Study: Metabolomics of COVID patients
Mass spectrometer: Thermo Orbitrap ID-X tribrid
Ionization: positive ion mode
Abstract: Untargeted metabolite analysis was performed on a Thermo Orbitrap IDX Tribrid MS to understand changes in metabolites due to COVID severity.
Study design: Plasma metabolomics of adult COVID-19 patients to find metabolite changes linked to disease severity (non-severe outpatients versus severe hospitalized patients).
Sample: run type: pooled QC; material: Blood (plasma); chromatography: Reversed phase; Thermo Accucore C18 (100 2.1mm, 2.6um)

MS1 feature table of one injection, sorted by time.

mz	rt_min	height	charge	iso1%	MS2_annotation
189.0870	4.15	5.4e6	-	-	C7H13N2O4+
187.0713	4.15	3.5e6	-	-	C7H11N2O4+
102.0551	4.15	1.9e6	-	-
84.9599	4.16	8.5e6	1	1
116.9860	4.20	2.7e6	-	-
84.9599	4.21	8.8e6	-	-
172.1333	4.24	7.9e7	-	-
172.1333	4.27	1.3e8	1	0
173.1366	4.27	1.3e7	1	4
185.1285	4.27	1.0e7	1	9
356.2544	4.27	6.1e6	1	19
154.1226	4.28	9.3e6	1	8	C9H16NO+
181.0720	4.31	1.0e7	1	7
116.9861	4.31	2.4e6	-	-
132.0808	4.35	2.0e6	-	-
188.0706	4.37	2.7e8	1	12
205.0972	4.37	2.5e8	1	12
146.0601	4.37	6.1e6	1	10
159.0917	4.37	4.1e6	1	11
144.0808	4.37	2.2e6	1	14
118.0652	4.37	2.1e6	1	13
170.1177	4.41	1.2e7	1	7	C9H16NO2+
126.0914	4.45	3.0e7	-	-	C7H12NO+
116.9860	4.45	2.5e6	1	3
120.0809	4.48	2.2e6	1	10
126.0914	4.49	8.1e7	1	0
193.0947	4.49	2.1e7	1	7
154.0862	4.49	1.6e7	1	7
171.1129	4.49	1.1e7	1	8
255.0652	4.49	5.7e6	1	9
127.0947	4.49	5.7e6	1	2
190.0862	4.49	3.4e6	2	16
180.1019	4.50	7.5e6	1	10
126.0914	4.52	6.7e7	-	-
102.0551	4.52	2.1e6	-	-
246.1700	4.53	9.3e6	1	12
84.9599	4.56	8.7e6	-	-
116.9860	4.60	3.1e6	-	-
187.0714	4.62	4.2e6	-	-	C7H11N2O4+
84.9599	4.62	8.8e6	-	-
84.9599	4.64	8.8e6	-	-
261.1308	4.66	1.2e7	1	10
239.1489	4.66	8.0e6	1	10
440.2277	4.66	4.6e6	1	26
102.0551	4.66	2.3e6	-	-
114.0915	4.67	1.5e7	1	12
114.0914	4.68	2.1e7	1	8
177.0870	4.70	2.2e7	-	-
275.1102	4.70	8.7e6	1	10
114.0915	4.71	3.1e7	1	6
187.0713	4.71	4.0e6	-	-
253.1281	4.71	3.1e6	1	12
284.1857	4.71	2.6e6	1	17
102.0551	4.72	2.1e6	-	-
132.0444	4.76	3.3e6	1	9
84.9599	4.78	7.8e6	-	-
261.1445	4.80	5.0e6	1	11
440.2276	4.81	6.0e6	1	22
293.0980	4.82	1.2e8	-	-
84.9599	4.84	9.3e6	-	-
188.0706	4.85	3.1e6	1	11
102.0551	4.85	2.4e6	-	-
247.1441	4.86	2.5e7	1	16
84.9599	4.86	8.8e6	-	-
177.0870	4.92	2.3e7	-	-
181.0720	4.94	1.3e7	1	7
116.9860	4.96	3.4e6	-	-
84.9599	4.97	9.0e6	-	-
280.1544	5.05	4.2e6	1	15	C15H22NO4+
268.1544	5.07	5.1e7	1	14
84.9599	5.11	9.4e6	-	-
160.0604	5.12	1.9e6	-	-
217.0971	5.14	2.2e6	1	10
116.9860	5.15	3.5e6	-	-
187.0713	5.18	6.1e6	-	-
235.1803	5.18	3.5e6	1	15
102.0551	5.18	2.6e6	-	-
160.0604	5.22	1.9e6	-	-
293.0980	5.23	1.7e8	-	-
105.0336	5.23	2.2e6	-	-
291.1455	5.25	1.9e7	1	14
105.0336	5.29	8.0e6	1	7
180.0655	5.29	6.1e6	1	9
84.9599	5.33	8.7e6	-	-
305.1571	5.36	9.3e6	1	12
283.1753	5.36	5.8e6	1	12	Hexaethylene glycol, C12H26O7 [M+H]+
300.2017	5.36	3.4e6	1	13
84.9599	5.37	9.3e6	-	-
295.1288	5.38	2.3e6	1	15
319.1364	5.41	6.7e6	1	11
314.1811	5.41	2.2e6	1	12
297.1544	5.41	2.2e6	1	14
293.0980	5.42	1.8e8	-	-
232.1081	5.42	3.0e6	-	-
196.0580	5.43	3.9e6	1	6
174.0761	5.43	2.6e6	1	8
128.0707	5.44	9.5e6	1	5
114.0551	5.44	2.3e6	1	4
160.0604	5.44	2.1e6	-	-
294.1014	5.45	2.0e7	-	-
318.1912	5.45	3.8e6	1	16	CAR 8:1;O2, C15H27NO6 [M+H]+
116.9860	5.47	3.4e6	-	-
189.0870	5.50	7.4e6	-	-	C7H13N2O4+
287.1003	5.51	2.2e6	1	14
265.1183	5.52	3.5e7	1	13
130.0499	5.53	2.7e6	-	-
246.1236	5.55	9.5e6	1	12	4-Acetamidoantipyrine, C13H15N3O2 [M+H]+
243.1202	5.57	2.3e7	1	10
328.1602	5.58	2.0e6	1	18
333.1156	5.59	4.9e6	1	13
295.1024	5.64	2.5e6	-	-
293.0980	5.67	1.8e8	-	-
212.1183	5.67	6.3e6	1	13
172.0969	5.67	3.0e6	1	7
126.0914	5.67	2.4e6	1	8
102.0551	5.68	2.3e6	-	-
293.0980	5.80	1.8e8	-	-
187.0713	5.80	5.6e6	-	-
160.0604	5.80	2.2e6	-	-
116.9860	5.86	3.8e6	-	-
243.1339	5.89	2.1e6	1	13
160.0604	5.89	2.1e6	-	-
293.0980	5.91	1.8e8	-	-
102.0551	5.91	2.2e6	1	6
349.1831	5.95	1.1e7	1	13
344.2277	5.95	7.8e6	1	16	C14H30O8 [M+NH4]+
327.2013	5.95	5.7e6	1	15	C14H30O8 [M+H]+
166.0260	5.96	1.8e6	-	-
341.1805	6.01	1.9e6	1	16
363.1625	6.01	6.0e6	1	12
116.9860	6.01	3.9e6	-	-
358.2071	6.01	3.7e6	1	14
84.9599	6.05	9.3e6	-	-
195.0876	6.07	1.3e7	1	8
293.0980	6.08	1.7e8	-	-
102.0551	6.08	2.1e6	-	-
264.1958	6.12	7.8e6	1	15
84.9599	6.13	1.0e7	-	-
377.1416	6.18	6.0e6	1	14
372.1862	6.20	3.5e6	1	14
260.1856	6.22	9.0e6	1	12
84.9599	6.24	1.0e7	-	-
102.0551	6.35	2.0e6	-	-
84.9599	6.36	9.7e6	-	-
254.0594	6.40	8.8e7	1	11	C10H12N3O3S+
160.0604	6.40	1.9e6	-	-
371.2274	6.47	3.7e6	1	17
84.9599	6.47	1.0e7	-	-
393.2094	6.47	9.1e6	1	14
388.2540	6.47	7.3e6	1	17
102.0551	6.49	2.0e6	-	-
407.1886	6.53	3.9e6	1	17
290.1389	6.54	6.0e6	1	16
402.2332	6.54	2.9e6	1	20
268.1908	6.55	2.6e6	1	15
331.0450	6.55	2.0e6	-	-
84.9599	6.59	1.1e7	-	-
102.0551	6.65	1.9e6	-	-
182.1903	6.68	1.5e7	1	11
84.9599	6.72	1.1e7	-	-
293.0981	6.72	1.4e8	-	-
421.1679	6.72	3.3e6	1	19
416.2125	6.72	2.4e6	1	21
102.0551	6.72	1.9e6	-	-
84.9599	6.73	1.1e7	-	-
84.9599	6.78	1.1e7	-	-
102.0551	6.78	1.9e6	-	-
304.2119	6.87	5.1e6	1	16	CAR 8:0;O, C15H29NO5 [M+H]+
331.0925	6.89	4.7e6	1	18
102.0551	6.89	1.9e6	-	-
437.2356	6.93	3.9e6	1	19
432.2802	6.93	3.9e6	1	21
415.2536	6.93	1.9e6	1	18
84.9599	6.96	1.2e7	-	-
102.0551	6.96	1.9e6	-	-
358.2013	7.09	2.1e6	1	21
84.9599	7.10	1.1e7	-	-
84.9599	7.12	1.2e7	-	-
84.9599	7.14	1.2e7	-	-
102.0551	7.21	1.9e6	-	-
84.9599	7.26	1.1e7	-	-
307.1114	7.35	6.5e6	1	12
116.9860	7.36	6.1e6	-	-
84.9599	7.49	1.3e7	-	-
84.9599	7.52	1.3e7	-	-
84.9599	7.54	1.2e7	-	-
84.9599	7.58	1.3e7	-	-
109.1013	7.64	2.6e6	1	8
84.9599	7.69	1.3e7	-	-
84.9599	7.72	1.3e7	-	-
84.9599	7.77	1.2e7	-	-
84.9599	7.80	1.2e7	-	-
296.0700	7.83	1.4e7	1	11	C12H14N3O4S+
455.0371	7.84	1.8e6	-	-
286.2015	7.84	2.1e7	1	15
102.0551	7.92	1.8e6	-	-
235.0925	7.93	1.2e8	1	9
177.0871	7.93	1.5e7	-	-	C6H13N2O4+
206.9966	7.93	2.8e6	1	8
193.0172	7.93	2.1e6	1	9
185.0821	7.97	2.7e6	-	-
375.2614	7.97	2.2e6	2	41
185.0822	8.00	3.4e6	1	10
84.9599	8.02	1.2e7	-	-
278.2116	8.02	4.0e6	1	16
347.0873	8.05	3.6e6	1	17
176.0707	8.05	2.3e6	1	10
116.9861	8.07	6.4e6	-	-
84.9599	8.16	1.3e7	-	-
84.9599	8.19	1.3e7	-	-
84.9599	8.22	1.4e7	-	-
116.9861	8.28	5.9e6	-	-
84.9599	8.34	1.3e7	-	-
84.9599	8.40	1.4e7	-	-
253.0972	8.42	1.9e6	1	16
84.9599	8.47	1.3e7	-	-
84.9599	8.51	1.4e7	-	-
346.0093	8.52	6.5e6	-	-
84.9599	8.53	1.4e7	-	-
187.0714	8.54	2.6e6	-	-
116.9861	8.55	7.4e6	-	-
239.0914	8.57	3.7e6	1	15
84.9599	8.58	1.4e7	-	-
171.1493	8.58	6.5e6	1	7
84.9599	8.63	1.4e7	-	-
425.1871	8.65	2.7e7	1	18
84.9600	8.67	1.3e7	-	-
84.9599	8.69	1.4e7	-	-
310.2015	8.73	2.1e6	1	17	C17H28NO4+
84.9600	8.76	1.3e7	-	-
84.9599	8.79	1.4e7	-	-
84.9599	8.89	1.4e7	-	-
187.0714	8.92	2.0e6	-	-
84.9599	8.95	1.4e7	-	-
84.9599	8.97	1.3e7	-	-
84.9599	8.99	1.4e7	-	-
241.2036	9.02	5.7e6	2	33
84.9599	9.06	1.4e7	-	-
116.9862	9.11	7.7e6	-	-
84.9599	9.17	1.4e7	-	-
310.2015	9.20	3.8e6	1	16
116.9861	9.21	7.1e6	1	2
84.9599	9.22	1.4e7	-	-
288.2173	9.24	1.9e7	1	14
84.9599	9.27	1.5e7	-	-
116.9861	9.27	8.0e6	-	-
84.9600	9.34	1.5e7	-	-
310.2016	9.37	2.3e6	1	19
84.9600	9.45	1.5e7	-	-
84.9600	9.47	1.3e7	-	-
84.9599	9.51	1.3e7	-	-
84.9599	9.53	1.5e7	-	-
116.9861	9.56	8.5e6	-	-
84.9599	9.57	1.5e7	-	-
134.9588	9.58	2.2e6	-	-
84.9600	9.59	1.4e7	-	-
116.9861	9.65	7.9e6	-	-
84.9599	9.66	1.4e7	-	-
134.9588	9.66	2.9e6	1	3
116.9861	9.69	7.7e6	-	-
332.2433	9.69	2.5e6	1	17
101.0086	9.70	1.9e6	1	3
84.9600	9.74	1.1e7	-	-
84.9599	9.77	1.1e7	-	-
116.9861	9.80	7.2e6	-	-
321.1335	9.83	1.2e7	1	17
303.1229	9.83	3.3e6	1	17
335.1491	9.83	2.6e6	1	17
316.2482	10.11	3.4e6	1	18	C17H34NO4+
200.2372	10.17	2.9e6	1	12
342.2636	10.18	2.2e6	1	20
288.2898	10.20	5.8e7	1	19
158.1539	10.20	2.1e6	1	8
244.2634	10.21	1.3e7	1	15
286.2742	10.21	3.2e6	1	15
304.2847	10.22	1.1e7	1	17
226.1802	10.22	5.2e6	1	11
244.1907	10.22	3.0e6	1	14
344.2793	10.23	3.3e6	1	20
412.3209	10.24	2.8e7	1	27
228.1958	10.24	7.8e6	1	14
377.1569	10.26	1.9e6	1	21
316.3210	10.27	2.1e7	1	21	C19H42NO2+
370.2949	10.27	4.0e6	1	21	C21H40NO4+
272.2949	10.28	4.1e6	1	18	C17H38NO+
332.3311	10.29	2.8e6	1	19
314.3054	10.29	1.9e6	1	19
332.3160	10.30	2.4e6	1	18
177.0870	10.30	2.0e6	1	6	C6H13N2O4+
189.0869	10.34	5.6e6	-	-	C7H13N2O4+
149.0960	10.37	9.5e6	1	10
299.1830	10.37	4.4e6	1	13
183.0804	10.37	2.0e6	1	13
415.2113	10.38	1.1e7	1	24
437.1932	10.38	9.7e6	1	27
474.2847	10.39	2.6e6	1	31
387.1928	10.40	5.0e6	1	20
426.3575	10.40	2.2e6	1	23
466.3160	10.44	5.0e6	1	27
277.1799	10.48	3.0e6	1	18
235.1692	10.50	2.6e6	1	15
281.1724	10.50	2.4e6	1	13
219.2108	10.51	6.5e6	1	16	C16H27+
277.2139	10.51	6.3e6	1	13
237.2212	10.51	2.2e6	1	15
343.2953	10.53	2.8e6	1	16
432.3106	10.53	2.0e6	1	29
450.3211	10.54	4.2e6	1	29
301.1412	10.58	6.3e6	1	17
149.0233	10.58	4.3e6	1	6
279.1592	10.58	2.3e6	1	15
84.9599	10.60	2.0e6	-	-
395.2767	10.61	2.2e6	1	24
512.3345	10.69	3.1e6	1	25
235.0925	10.74	1.3e7	-	-
189.0869	10.74	7.1e6	1	7	C7H13N2O4+
116.9860	10.74	2.4e6	-	-
507.3290	10.75	5.2e6	1	28
551.3553	10.75	3.5e6	1	27
419.2766	10.76	7.0e6	1	26
463.3028	10.76	6.8e6	1	23
375.2503	10.76	2.5e6	1	23
101.0086	10.77	7.0e6	-	-
134.9587	10.79	3.4e6	-	-
116.9860	10.80	3.0e6	-	-
311.2557	10.82	1.9e6	1	19
116.9860	10.87	3.9e6	-	-
101.0085	10.88	8.2e6	1	13
133.0347	10.90	5.1e6	1	3
337.2350	10.90	4.3e6	1	18
134.9587	10.90	3.9e6	-	-
315.2530	10.90	2.8e6	1	19
226.0975	10.90	2.3e6	1	13
101.0085	10.91	8.4e6	1	13
119.0190	10.92	2.1e6	-	-
331.2844	11.03	9.9e6	1	19
313.2738	11.03	8.3e6	1	21	C19H37O3+
353.2661	11.04	5.9e7	1	21
415.2366	11.04	3.9e6	1	21
84.9599	11.05	1.3e7	-	-
399.2591	11.05	2.5e6	1	21
84.9599	11.13	1.6e7	-	-
133.0347	11.13	4.4e6	-	-
319.1945	11.13	2.1e6	1	18
116.9861	11.15	1.1e7	-	-
101.0086	11.16	6.6e6	-	-
134.9588	11.20	3.7e6	-	-
84.9599	11.21	2.0e7	-	-
87.0807	11.21	4.6e6	-	-
116.9861	11.24	1.2e7	-	-
84.9599	11.25	2.1e7	-	-
520.3397	11.27	5.6e6	1	27	LPC 18:2, C26H50NO7P [M+H]+
468.3084	11.27	5.6e6	1	22
84.9599	11.28	2.3e7	-	-
279.6471	11.28	2.5e6	2	24
266.6392	11.33	2.0e6	2	37
494.3240	11.34	6.7e6	1	24
544.3397	11.34	6.1e6	1	29
291.6470	11.34	3.1e6	2	35
279.6471	11.43	7.0e6	2	25
542.3217	11.44	3.5e6	1	28
458.8010	11.45	2.4e6	2	51
520.3397	11.46	3.6e7	1	29	LPC 18:2, C26H50NO7P [M+H]+
443.2678	11.49	9.0e6	1	24
376.3420	11.49	3.9e6	-	-
739.6053	11.49	3.7e6	1	52
482.3239	11.49	2.4e6	1	30
557.4430	11.49	2.3e6	2	59
381.2974	11.50	1.3e8	1	23
359.3154	11.50	2.5e7	1	22
341.3048	11.50	1.5e7	1	22
378.2889	11.50	6.6e6	2	49
397.2713	11.50	2.0e6	1	25
427.2902	11.52	2.2e6	-	-
87.0807	11.53	4.9e6	-	-
496.3395	11.55	2.5e7	1	26	LPC 16:0, C24H50NO7P [M+H]+
518.3215	11.56	2.0e6	1	31
413.2660	11.58	2.5e6	1	26
101.0085	11.59	5.7e6	-	-
522.3553	11.59	1.8e6	1	33
116.9860	11.61	1.5e7	1	2
84.9599	11.63	2.2e7	-	-
84.9599	11.66	2.1e7	-	-
134.9587	11.68	3.5e6	-	-
177.0870	11.69	1.9e6	1	8	C6H13N2O4+
267.6470	11.77	1.9e7	2	23
276.6523	11.77	4.5e6	2	25
284.6766	11.77	2.2e6	2	34
496.3396	11.79	1.0e8	1	27	LPC 16:0, C24H50NO7P [M+H]+
518.3215	11.79	1.4e7	1	27
515.3131	11.79	5.1e6	2	58
507.3243	11.79	2.2e6	2	62
275.6713	11.79	1.9e6	2	28
84.9599	11.80	1.1e7	-	-
522.3552	11.85	1.1e7	1	27	LPC 18:1, C26H52NO7P [M+H]+
280.6548	11.87	2.5e6	2	33
133.0347	11.95	4.9e6	-	-
84.9599	12.01	1.4e7	-	-
134.9587	12.01	3.5e6	-	-
84.9599	12.05	1.4e7	-	-
